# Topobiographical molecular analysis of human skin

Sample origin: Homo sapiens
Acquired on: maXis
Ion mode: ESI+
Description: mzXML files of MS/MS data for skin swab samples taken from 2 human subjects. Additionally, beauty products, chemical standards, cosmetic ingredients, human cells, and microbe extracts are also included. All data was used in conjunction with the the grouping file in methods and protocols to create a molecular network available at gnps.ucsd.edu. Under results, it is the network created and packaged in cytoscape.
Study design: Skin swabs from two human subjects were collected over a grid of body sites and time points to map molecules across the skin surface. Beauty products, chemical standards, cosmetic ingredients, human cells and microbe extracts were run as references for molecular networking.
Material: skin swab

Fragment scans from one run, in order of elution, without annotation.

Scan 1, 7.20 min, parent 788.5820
123.1185|0.07
133.0841|0.12
179.1782|0.06
190.1705|0.06
199.1665|0.07
209.1414|0.06
257.1031|0.07
269.2487|0.99
270.2542|0.19
293.1783|0.26
295.2004|0.06
303.1885|0.06
309.1890|0.06
310.2217|0.06
311.1890|0.14
312.1921|0.06
313.1947|0.06
318.2109|0.06
374.7667|0.08
401.3186|0.06
442.2753|0.06
449.3600|0.06
485.2923|0.09
509.2893|0.06
523.2931|0.06
535.4058|0.09
537.2701|0.07
547.4075|0.09
637.7497|0.06
669.4487|0.06
771.5593|0.13
772.5462|0.08
779.5038|0.07
785.5856|0.08
786.4462|0.10
788.5779|1.00

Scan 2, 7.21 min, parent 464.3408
108.0188|0.06
118.9202|0.06
141.9892|0.06
155.0528|0.06
173.0965|0.06
183.1075|0.06
188.1171|0.06
193.1209|0.06
200.9711|0.06
299.0383|0.05
309.1616|0.06
310.2742|0.06
323.2419|0.06
393.2655|0.04
395.1820|0.07
403.1779|0.06
417.1244|0.04
446.1795|0.06
449.2538|0.05
461.3234|0.05
464.3340|1.00

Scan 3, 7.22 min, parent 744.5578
95.0840|0.05
113.0644|0.04
131.0694|0.04
133.0843|0.09
177.1105|0.06
221.1368|0.10
269.2473|1.00
269.2935|0.05
270.2500|0.22
283.2632|0.07
294.1966|0.05
295.2512|0.05
309.1873|0.05
312.2945|0.04
313.2192|0.05
353.2353|0.04
373.1248|0.05
397.2397|0.07
401.3328|0.04
428.2341|0.06
445.7594|0.04
489.2946|0.04
501.8951|0.05
503.3125|0.04
548.3402|0.06
552.4307|0.04
614.6953|0.05
615.3511|0.05
658.4650|0.05
727.5261|0.19
729.5126|0.09
740.9995|0.05
741.4352|0.05
741.4969|0.07
742.9945|0.11
744.5477|0.60

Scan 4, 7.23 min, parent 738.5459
95.0828|0.14
109.1000|0.09
133.0840|0.27
135.1210|0.13
177.1176|0.09
186.0855|0.10
224.9733|0.09
239.1640|0.09
241.1049|0.09
245.1722|0.09
258.0091|0.09
283.2663|0.09
307.2638|1.00
308.2664|0.15
309.1968|0.09
309.2719|0.14
332.1960|0.09
333.1896|0.09
373.2707|0.09
379.2675|0.10
380.2477|0.09
403.2335|0.10
418.2826|0.09
421.1582|0.12
429.2590|0.11
440.3568|0.11
645.5450|0.10
695.0485|0.10
721.5047|0.56
722.5234|0.16
723.5300|0.10
732.0106|0.09
732.4913|0.20
732.7610|0.10
735.0986|0.09
736.5135|0.14

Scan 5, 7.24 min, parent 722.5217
133.0858|0.17
153.0883|0.09
160.1365|0.09
221.1400|0.20
222.1463|0.10
230.1587|0.09
250.1595|0.11
261.0807|0.08
283.1679|0.08
283.2706|0.06
284.2610|0.06
285.2728|0.13
307.2596|0.36
337.1096|0.08
356.2158|0.10
386.2571|0.11
429.1355|0.08
444.1196|0.08
444.2746|0.10
476.3649|0.08
501.2227|0.08
523.3063|0.08
529.3453|0.08
531.3094|0.10
634.0693|0.09
710.9784|0.08
711.4927|0.08
712.9626|0.10
718.4899|0.06
718.5640|0.14
719.0110|0.11
719.4890|0.12
720.2832|0.08
720.5253|0.08
720.9701|0.19
722.5120|1.00

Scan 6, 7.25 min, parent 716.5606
107.0827|0.05
115.1116|0.05
133.0832|0.05
134.0924|0.04
146.1148|0.05
177.1243|0.05
212.1133|0.05
221.1401|0.10
242.2580|0.05
249.2078|0.05
261.1291|0.05
266.1682|0.05
281.2210|0.04
283.2606|0.12
284.2710|0.07
285.2714|0.05
289.2001|0.05
307.2564|0.09
325.8744|0.05
348.7583|0.05
357.7637|0.05
398.2462|0.04
458.2667|0.04
465.2143|0.06
522.9520|0.05
593.6053|0.04
613.4836|0.05
622.0075|0.05
655.3416|0.04
699.5264|0.14
700.5281|0.05
710.4890|0.08
713.7276|0.05
714.1016|0.04
714.2110|0.05
716.5533|1.00

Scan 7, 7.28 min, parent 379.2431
92.0063|0.03
98.9719|0.03
105.0313|0.05
170.0652|0.03
176.0608|0.04
177.0699|0.05
201.0492|0.03
202.0406|0.03
202.0618|0.06
203.0731|0.18
204.0813|0.18
221.0544|0.03
232.0747|0.19
233.0801|0.08
241.1421|0.04
250.0862|1.00
251.0566|0.03
251.0907|0.19
299.1541|0.03
334.1631|0.04
335.1664|0.06
350.1929|0.03
358.1876|0.04
359.2355|0.04
364.3178|0.05
376.2074|0.03

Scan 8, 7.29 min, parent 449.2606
151.0926|0.05
161.1168|0.06
166.0912|0.05
217.1961|0.05
285.2454|0.06
369.2967|1.00
370.3017|0.19
405.2964|0.05
407.3450|0.09
446.3264|0.05
447.3056|0.05
449.2604|0.10

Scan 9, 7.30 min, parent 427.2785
112.0772|0.04
116.0691|0.05
133.0883|0.05
142.1621|0.05
149.0978|0.04
151.0901|0.04
161.0941|0.04
188.1274|0.14
215.0275|0.04
262.2032|0.04
269.7905|0.04
272.0658|0.05
273.0725|0.05
296.1468|0.04
300.2324|0.05
347.3149|0.11
348.3150|0.09
379.2213|0.04
384.1917|1.00
384.2672|0.05
385.1945|0.33
386.1996|0.07
387.1918|0.04
403.1978|0.04
411.3568|0.03
412.3956|0.04
424.2077|0.04
425.3386|0.10

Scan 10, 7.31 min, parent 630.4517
133.0878|0.15
147.1113|0.04
149.1390|0.05
221.1341|0.04
276.1463|0.05
278.0972|0.06
281.2476|0.05
283.2622|1.00
284.2665|0.26
285.0111|0.05
325.2132|0.12
326.2198|0.05
332.1635|0.06
349.2126|0.09
349.2585|0.05
377.2222|0.05
419.2429|0.07
437.2043|0.05
501.3742|0.05
508.1098|0.05
509.0424|0.05
555.2568|0.04
570.3874|0.05
574.0827|0.06
618.7935|0.05
621.9335|0.10
622.4208|0.15
622.9343|0.06
623.4163|0.05
627.4330|0.09
628.4224|0.06
628.4665|0.05
628.5061|0.12
630.4437|0.71

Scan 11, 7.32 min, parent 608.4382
102.0635|0.04
125.0950|0.03
133.0882|0.05
146.0980|0.04
191.0599|0.03
199.0059|0.03
283.2637|0.93
284.2679|0.25
325.2127|0.69
326.2166|0.22
327.2161|0.04
328.6980|0.04
344.2251|0.03
365.1512|0.03
377.8058|0.03
396.4400|0.04
423.4549|0.03
455.3504|0.03
465.3721|0.03
465.8525|0.03
481.3152|0.04
485.3320|0.03
593.5358|0.04
599.9177|0.15
600.4214|0.13
600.9090|0.05
601.4136|0.03
602.3903|0.05
608.4293|1.00

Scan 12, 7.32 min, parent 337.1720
110.9751|0.72
128.9860|0.39
131.0002|0.56
142.9771|0.81
142.9955|0.56
148.0026|0.53
149.0955|0.61
152.9975|0.69
153.0203|0.42
153.9951|0.61
156.9949|0.58
165.0088|0.53
166.9991|0.81
170.9947|0.56
172.9946|0.58
181.0487|0.56
185.0079|0.50
185.0484|0.69
189.0060|0.78
199.0242|0.47
203.0211|0.61
205.0123|0.53
207.0679|0.56
211.0261|0.75
215.0176|0.64
217.0322|0.58
221.0604|0.53
225.0395|0.97
227.0361|1.00
239.0559|0.50
245.0350|0.56
267.0986|0.56
281.1078|0.53
317.3746|0.61
319.1958|0.56
335.1558|1.00

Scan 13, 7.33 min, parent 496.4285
117.0996|0.05
125.1284|0.05
133.0851|0.18
134.0927|0.05
135.1027|0.05
141.1636|0.06
145.1240|0.05
167.1070|0.05
171.0597|0.05
177.1116|0.14
183.0848|0.05
195.1432|0.05
197.0558|0.05
197.2261|0.07
198.2390|0.06
221.1350|0.14
239.1459|0.08
241.2528|0.05
242.2581|0.05
252.2521|0.06
265.1680|0.05
273.1384|0.05
283.1769|0.42
284.1734|0.14
284.2667|0.05
285.2797|0.21
319.2013|0.05
341.2401|0.05
391.3462|0.06
412.1699|0.06
413.3246|0.27
415.3287|0.05
477.3716|0.05
479.3943|1.00
480.3980|0.39
493.3185|0.09

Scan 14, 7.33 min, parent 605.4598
113.0603|0.08
119.0851|0.07
131.0662|0.08
133.0842|0.08
181.0567|0.07
209.0725|0.07
221.1390|0.17
225.1287|0.07
233.0728|0.09
252.1732|0.11
265.0246|0.10
283.2633|1.00
284.2648|0.13
289.2088|0.08
295.6908|0.07
296.1814|0.08
317.6993|0.09
323.1598|0.07
325.2129|0.29
337.1173|0.08
337.2071|0.12
339.2104|0.08
341.2090|0.08
342.1993|0.08
348.7585|0.08
353.2169|0.07
365.1397|0.13
392.7829|0.07
415.3363|0.11
465.3163|0.08
475.8091|0.07
534.3711|0.08
599.9169|0.24
600.4175|0.13
603.3142|0.18
603.3986|0.07

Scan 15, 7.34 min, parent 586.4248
133.0855|0.08
283.2632|1.00
284.2672|0.25
577.9018|0.12
578.4045|0.10
578.9037|0.07
580.3735|0.05
580.8818|0.03
584.4704|0.06
586.4183|0.94

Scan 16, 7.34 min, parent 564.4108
133.0862|0.07
233.1716|0.03
283.2634|1.00
284.2667|0.21
555.8892|0.23
556.3904|0.17
556.8936|0.07
558.3685|0.09
558.8729|0.05
559.3652|0.03
561.3364|0.03
564.4033|0.66

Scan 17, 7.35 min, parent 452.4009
101.9531|0.08
113.1301|0.12
117.0868|0.07
127.1492|0.12
133.0850|0.19
141.1141|0.06
145.0954|0.06
147.0416|0.08
156.1169|0.07
175.0272|0.07
177.1101|0.20
194.0811|0.07
197.2290|0.06
221.1375|0.06
239.1466|0.34
240.1556|0.05
241.1529|0.06
242.2621|0.07
273.2142|0.07
285.2744|0.09
295.2756|0.06
324.1400|0.08
329.3004|0.11
347.3130|0.07
364.3145|0.07
369.3217|0.06
372.1775|0.06
392.3459|0.07
407.3409|0.06
422.8949|0.06
428.1649|0.07
435.3687|1.00
436.3759|0.23
437.3755|0.11
438.3823|0.08
450.2862|0.06

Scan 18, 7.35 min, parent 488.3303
89.0555|0.06
93.0653|0.05
113.0244|0.07
133.0815|0.06
142.1694|0.07
177.1083|0.05
195.1232|0.23
196.0776|0.07
283.2737|0.10
285.2767|0.05
332.1278|0.06
339.2161|0.06
341.7106|0.05
347.3178|0.05
391.3423|1.00
392.3452|0.34
393.1891|0.06
396.1909|0.06
401.1291|0.06
408.3685|0.13
419.2273|0.05
427.1863|0.06
485.3266|0.04

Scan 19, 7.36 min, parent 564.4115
133.0851|0.09
134.0877|0.05
177.1109|0.04
283.2632|1.00
284.2658|0.16
285.2690|0.04
555.8870|0.18
556.3907|0.22
556.8886|0.07
558.3662|0.14
558.8732|0.09
564.4039|1.00

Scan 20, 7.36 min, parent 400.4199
95.0189|0.04
95.0848|0.05
124.1207|0.05
135.1120|0.04
151.9885|0.04
199.0676|0.04
277.1121|0.06
277.8340|0.04
296.2893|0.03
348.3762|0.07
360.2765|0.04
362.2528|0.04
364.3960|0.08
365.3966|0.04
382.4019|0.57
383.1614|0.04
383.4059|0.14
384.4070|0.03
397.4699|0.04
397.6602|0.04
398.3162|0.04
400.4146|1.00

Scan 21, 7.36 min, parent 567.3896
133.0859|0.04
283.2636|1.00
284.2654|0.22
285.2737|0.05
509.2401|0.03
555.8903|0.10
556.3902|0.13
556.8877|0.05
557.3859|0.03
558.3693|0.06
558.8724|0.07
559.8738|0.03
564.4028|0.31
564.9064|0.41
565.4034|0.19
567.3821|0.46

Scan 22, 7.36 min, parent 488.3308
133.0860|0.04
153.1279|0.04
159.1119|0.04
168.8876|0.04
177.1057|0.04
181.1182|0.05
195.1232|0.15
213.1194|0.04
285.2768|0.04
319.2048|0.04
334.3087|0.04
353.2244|0.04
391.1966|0.06
391.3402|1.00
392.3434|0.41
393.3493|0.09
408.3674|0.09
409.3687|0.03
441.3508|0.04

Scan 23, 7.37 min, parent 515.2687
122.1067|0.08
142.9378|0.15
188.0953|0.08
210.1174|0.08
234.0633|0.09
254.1851|0.08
283.2663|0.25
284.2653|0.16
285.2775|0.08
300.9841|0.08
335.2945|0.08
339.2195|0.08
355.2225|0.07
384.2284|0.08
397.2703|0.11
431.0698|0.09
436.3944|0.07
439.2899|0.08
446.2343|0.07
470.3236|0.08
471.2836|0.09
472.9684|0.07
476.1656|0.06
477.2716|0.07
513.3582|0.11
515.2618|1.00

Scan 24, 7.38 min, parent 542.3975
133.0843|0.03
283.2635|0.85
284.2660|0.20
533.8781|0.31
534.3799|0.17
534.8783|0.06
536.3566|0.13
536.8593|0.05
542.3911|1.00

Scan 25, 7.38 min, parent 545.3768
109.1010|0.03
133.0844|0.07
177.1110|0.04
239.2412|0.03
283.2633|1.00
284.2657|0.25
285.2716|0.05
533.8771|0.14
534.3792|0.16
534.8783|0.07
535.3854|0.06
536.3571|0.13
536.8563|0.08
537.3616|0.05
542.3920|0.36
542.8936|0.39
543.3936|0.14
545.3695|0.55

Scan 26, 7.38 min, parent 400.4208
97.9698|0.10
109.1002|0.21
175.1297|0.10
176.0676|0.11
208.0590|0.11
241.1300|0.10
257.2308|0.16
263.2733|0.13
352.3898|0.09
364.3942|0.26
365.3725|0.08
381.7000|0.09
382.4046|1.00
383.4070|0.13
384.4071|0.10
398.1956|0.08

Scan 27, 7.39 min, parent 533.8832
89.0592|0.07
95.0519|0.06
188.1090|0.10
221.1328|0.07
231.9269|0.07
232.1298|0.08
251.0353|0.07
264.1805|0.07
283.2614|1.00
284.2679|0.36
287.1770|0.07
291.1053|0.07
310.2184|0.07
327.2542|0.07
331.2043|0.08
337.2706|0.07
351.2357|0.07
397.1978|0.09
417.2510|0.07
435.3527|0.08
457.2929|0.07
457.3468|0.17
478.3408|0.10
517.1988|0.07
522.8023|0.07
523.3292|0.07
524.3263|0.08
525.3466|0.07
530.8443|0.20
531.3522|0.33
531.8541|0.11
532.3542|0.12

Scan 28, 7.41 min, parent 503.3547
133.0857|0.04
254.1473|0.03
283.2632|1.00
284.2685|0.14
327.2858|0.03
377.2137|0.03
492.3297|0.27
492.8299|0.14
493.3320|0.04
500.3132|0.05
500.8422|0.47
501.3406|0.39
501.8434|0.15

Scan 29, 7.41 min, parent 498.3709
133.0857|0.03
283.2636|1.00
284.2663|0.18
489.8496|0.32
490.3513|0.08
490.8548|0.05
492.3275|0.23
492.8268|0.15

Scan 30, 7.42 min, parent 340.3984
105.0327|0.57
147.1162|0.22
150.0241|0.25
163.0728|0.46
165.0699|0.20
199.0730|0.24
207.1136|0.22
240.2322|0.22
263.2376|0.23
279.1942|0.24
338.1059|1.00
338.3757|0.14

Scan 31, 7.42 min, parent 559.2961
116.0841|0.05
141.1092|0.06
142.9373|0.10
160.9478|0.05
175.1006|0.06
187.1013|0.05
199.1264|0.07
294.2103|0.05
309.2769|0.07
347.2489|0.05
371.2225|0.05
392.2792|0.04
412.3203|0.04
439.3271|0.04
440.3447|0.04
455.3261|0.08
479.3354|0.04
480.4301|0.06
481.4262|0.06
519.0629|0.05
521.3800|0.05
533.8102|0.05
541.4255|0.05
542.4113|0.06
557.3483|0.06
559.2880|1.00

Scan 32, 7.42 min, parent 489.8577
121.1003|0.07
133.0904|0.10
136.0285|0.07
139.1535|0.05
177.1110|0.06
232.1266|0.06
238.1414|0.05
239.2410|0.08
254.1405|0.05
265.1776|0.07
281.2443|0.05
283.2633|1.00
284.2669|0.21
295.2000|0.05
349.1779|0.07
353.1196|0.05
362.2829|0.05
367.4019|0.05
370.7380|0.05
371.2838|0.07
390.3317|0.05
391.3483|0.05
409.2002|0.05
413.3346|0.09
415.3441|0.06
451.2753|0.06
453.3306|0.05
479.2962|0.07
481.3337|0.05
482.8514|0.07
486.7825|0.06
487.2939|0.08
487.8138|0.07
488.2838|0.10

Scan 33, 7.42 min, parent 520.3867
133.0882|0.26
139.1042|0.09
218.1083|0.08
229.1285|0.08
248.8814|0.08
249.1575|0.08
283.2622|1.00
284.2617|0.22
284.2899|0.17
285.2763|0.09
309.1965|0.08
315.1858|0.10
340.2050|0.08
351.2727|0.08
436.3651|0.09
453.1990|0.08
475.8260|0.08
492.3278|0.07
497.2959|0.08
498.6801|0.09
499.2797|0.10
503.3483|0.08
503.8480|0.10
511.8615|0.28
512.2007|0.08
512.3793|0.09
512.8577|0.08
513.9301|0.10
514.3479|0.10
514.8520|0.07
515.3524|0.10
517.3069|0.15
518.3927|0.08
518.4561|0.10

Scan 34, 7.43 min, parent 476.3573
93.0677|0.04
232.1282|0.03
239.2359|0.03
283.2635|1.00
284.2665|0.15
467.8344|0.25
468.3415|0.14
468.8445|0.10
470.3129|0.29
470.8171|0.08
471.3207|0.04
476.3537|0.29

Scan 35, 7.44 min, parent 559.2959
105.0699|0.03
123.1127|0.02
141.0549|0.03
142.9392|0.05
147.1113|0.03
149.0235|0.02
166.0881|0.04
178.9653|0.03
191.1257|0.03
194.0918|0.03
195.0609|0.04
208.1047|0.03
210.1172|0.03
213.1279|0.03
216.1396|0.03
285.2763|0.03
309.1370|0.03
309.2815|0.04
310.2846|0.04
341.2251|0.03
417.2019|0.03
425.7692|0.03
435.3636|0.03
439.3407|0.03
441.3505|0.03
455.3294|0.07
479.3271|0.02
480.4280|0.05
481.4104|0.03
520.1323|0.04
535.2949|0.02
539.3873|0.02
556.4290|0.02
556.8696|0.02
557.2825|0.03
559.2885|1.00

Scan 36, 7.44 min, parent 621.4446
113.0560|0.09
133.0870|0.17
153.1278|0.09
155.0998|0.10
171.1090|0.08
177.1089|0.09
178.1179|0.08
238.1659|0.09
309.2786|0.99
310.2813|0.19
311.2810|0.07
325.1870|0.09
337.0984|0.09
446.9692|0.08
450.3213|0.08
473.3054|0.10
478.3053|0.07
478.8004|0.09
499.7951|0.09
540.4432|0.07
559.2790|0.09
569.3101|0.09
578.4832|0.10
580.3017|0.08
603.7281|0.10
609.9185|0.09
612.9286|0.07
613.4237|0.09
616.3923|0.11
619.2936|0.12
619.3957|0.14
619.4695|0.06
619.8820|0.09
621.4382|1.00

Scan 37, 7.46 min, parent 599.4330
95.0857|0.04
121.1025|0.06
133.0842|0.10
139.1112|0.04
141.1092|0.04
177.1131|0.11
199.1263|0.05
265.2542|0.05
305.1595|0.04
309.2793|0.59
310.2831|0.09
311.2805|0.11
319.1952|0.13
320.1978|0.05
334.1606|0.04
337.2048|0.12
338.2094|0.06
339.7137|0.05
355.2134|0.06
383.7684|0.05
401.2081|0.04
459.1011|0.04
473.3228|0.04
504.3300|0.04
517.3360|0.06
518.3503|0.04
541.8835|0.05
587.9416|0.05
590.9064|0.12
591.4141|0.20
593.3885|0.09
597.3813|0.06
599.4261|1.00

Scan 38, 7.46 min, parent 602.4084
133.0842|0.19
141.1092|0.08
240.1120|0.08
283.2584|0.10
309.2774|0.93
310.2818|0.42
319.1962|0.20
325.2066|0.23
334.1652|0.13
337.2090|0.11
367.2646|0.08
393.2043|0.10
483.3626|0.25
484.3731|0.10
516.8321|0.08
523.3578|0.14
524.4508|0.08
575.3314|0.08
590.9139|0.12
591.4150|0.31
591.9149|0.13
594.3997|0.09
597.1138|0.08
599.4264|0.78
599.9254|0.66
600.3291|0.13
600.4267|0.39
600.8834|0.10
602.4035|1.00

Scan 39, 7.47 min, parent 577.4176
117.0866|0.04
123.1164|0.03
133.0842|0.06
166.1266|0.03
177.1064|0.05
261.1065|0.03
265.2552|0.06
307.1931|0.03
309.2798|0.78
310.2838|0.19
311.2922|0.03
335.2906|0.04
347.2524|0.03
353.3055|0.04
393.2003|0.03
479.3959|0.04
480.3967|0.05
494.3475|0.03
496.3387|0.03
496.4203|0.35
497.4213|0.15
501.3756|0.35
502.3840|0.03
534.0582|0.03
541.9206|0.03
558.8512|0.03
568.8984|0.26
569.3965|0.09
569.9030|0.03
571.3754|0.08
575.2697|0.03
575.4008|0.03
577.4111|1.00

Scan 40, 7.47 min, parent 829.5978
97.0333|0.05
97.1019|0.04
133.0862|0.18
175.0953|0.04
177.1117|0.07
189.0398|0.04
221.1373|0.10
228.2025|0.06
263.1505|0.04
266.1649|0.06
268.3034|0.04
277.1020|0.04
281.2455|0.08
283.2632|1.00
283.3119|0.04
284.2676|0.25
305.1823|0.04
309.1849|0.04
310.2007|0.05
327.2876|0.07
353.2142|0.06
359.2166|0.04
360.1479|0.04
371.2493|0.04
398.2469|0.06
415.3446|0.11
427.2761|0.04
441.2628|0.04
502.3140|0.04
565.4299|0.04
696.8320|0.06
697.5197|0.04
745.3654|0.04
785.5635|0.04
786.5688|0.06
827.5022|0.05
